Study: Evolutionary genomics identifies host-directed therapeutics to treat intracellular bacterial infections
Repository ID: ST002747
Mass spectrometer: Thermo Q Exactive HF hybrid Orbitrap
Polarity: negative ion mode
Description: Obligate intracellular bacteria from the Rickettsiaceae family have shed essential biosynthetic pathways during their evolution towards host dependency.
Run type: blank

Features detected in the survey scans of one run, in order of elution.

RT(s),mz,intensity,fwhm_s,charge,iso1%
64,91.0063,1.7e5,4,-,-
64,233.9303,9.9e4,4,-,-
64,195.1391,9.2e4,2,-,-
64,134.0360,8.8e4,3,-,-
64,193.1598,7.1e4,2,-,-
64,299.9192,6.4e4,9,-,-
64,437.0236,5.1e4,14,-,-
64,283.1917,5.0e4,2,-,-
64,433.0120,4.9e4,13,-,-
64,106.0411,3.5e5,2,-,-
64,233.1546,2.8e5,91,-,-
64,239.1289,2.4e5,3,-,-
64,185.0456,1.7e5,2,-,-
64,323.1898,1.6e5,2,-,-
64,249.1497,1.3e5,2,-,-
64,355.0200,1.3e5,19,-,-
64,209.1548,1.0e5,2,-,-
64,165.0226,8.5e4,12,-,-
64,122.0247,8.1e4,14,-,-
64,112.9631,8.0e4,7,-,-
64,127.0400,7.2e4,3,-,-
64,221.0858,7.0e4,4,-,-
64,291.1606,6.4e4,3,-,-
64,144.0454,6.0e4,2,-,-
64,222.9999,5.9e4,15,-,-
64,367.0031,5.2e4,7,-,-
64,186.9988,5.0e4,4,-,-
65,130.9925,3.7e5,3,-,-
65,263.8777,2.9e5,2,-,-
65,265.8753,2.5e5,2,-,-
65,241.8991,1.6e5,4,-,-
65,216.8770,1.3e5,3,-,-
65,162.8391,1.2e5,12,-,-
65,229.9162,1.1e5,4,-,-
65,167.9748,1.0e5,2,-,-
65,185.1183,8.8e4,4,-,-
65,134.0472,6.9e4,14,-,-
65,150.9989,5.4e4,3,-,-
65,339.8385,5.2e4,4,-,-
65,164.8361,5.0e4,2,-,-
65,214.8800,3.0e5,12,-,-
65,92.0254,1.7e5,2,-,-
65,215.1288,1.3e5,2,-,-
65,455.1042,9.0e4,2,-,-
65,247.0008,8.6e4,15,-,-
65,418.0402,7.5e4,2,-,-
65,298.9431,6.1e4,7,-,-
65,428.0684,4.8e4,2,-,-
66,325.1844,5.1e5,5,-,-
66,66.2874,3.0e5,2,-,-
66,84.9907,2.5e5,2,-,-
66,66.2886,2.4e5,2,-,-
66,96.9601,1.9e5,12,-,-
66,452.0817,1.8e5,2,-,-
66,575.3287,1.7e5,2,1,38
66,252.0911,1.4e5,2,-,-
66,333.1354,1.1e5,2,-,-
66,159.8695,9.1e4,3,-,-
66,236.0785,9.0e4,3,-,-
66,288.8822,8.3e4,2,-,-
66,135.0451,7.8e4,3,-,-
66,95.9524,7.7e4,2,-,-
66,79.9574,7.5e4,2,-,-
66,369.3014,6.9e4,2,-,-
66,391.0210,6.8e4,2,-,-
66,255.1604,6.2e4,4,-,-
66,222.9836,5.6e4,3,-,-
66,211.1340,5.3e4,4,-,-
66,553.2856,5.0e4,2,-,-
66,559.3315,4.9e5,2,1,30
66,157.8720,3.5e5,3,-,-
66,236.1054,2.6e5,2,-,-
66,393.1008,2.4e5,2,-,-
66,183.8482,2.3e5,2,-,-
66,407.1689,2.2e5,2,-,-
66,221.1546,2.2e5,2,-,-
66,431.1841,2.1e5,2,-,-
66,356.1716,2.0e5,3,-,-
66,185.8453,1.4e5,2,-,-
66,257.1397,1.1e5,2,-,-
66,220.1467,9.9e4,2,-,-
66,329.1528,9.7e4,2,-,-
66,182.9885,8.8e4,14,-,-
66,223.0648,7.7e4,2,-,-
66,223.0284,6.6e4,2,-,-
66,73.2948,6.1e4,4,-,-
66,73.2961,5.4e4,4,-,-
66,339.1816,5.0e4,2,-,-
66,287.0445,4.9e4,2,-,-
67,210.8674,5.2e5,2,-,-
67,121.9131,3.6e5,3,-,-
67,237.8863,2.2e5,2,-,-
67,206.8546,2.0e5,2,-,-
67,150.0018,1.8e5,3,-,-
67,212.8643,1.6e5,2,-,-
67,203.9060,1.6e5,2,-,-
67,182.8745,1.4e5,2,-,-
67,243.9779,1.2e5,2,-,-
67,220.8962,7.9e4,2,-,-
67,199.9871,7.6e4,2,-,-
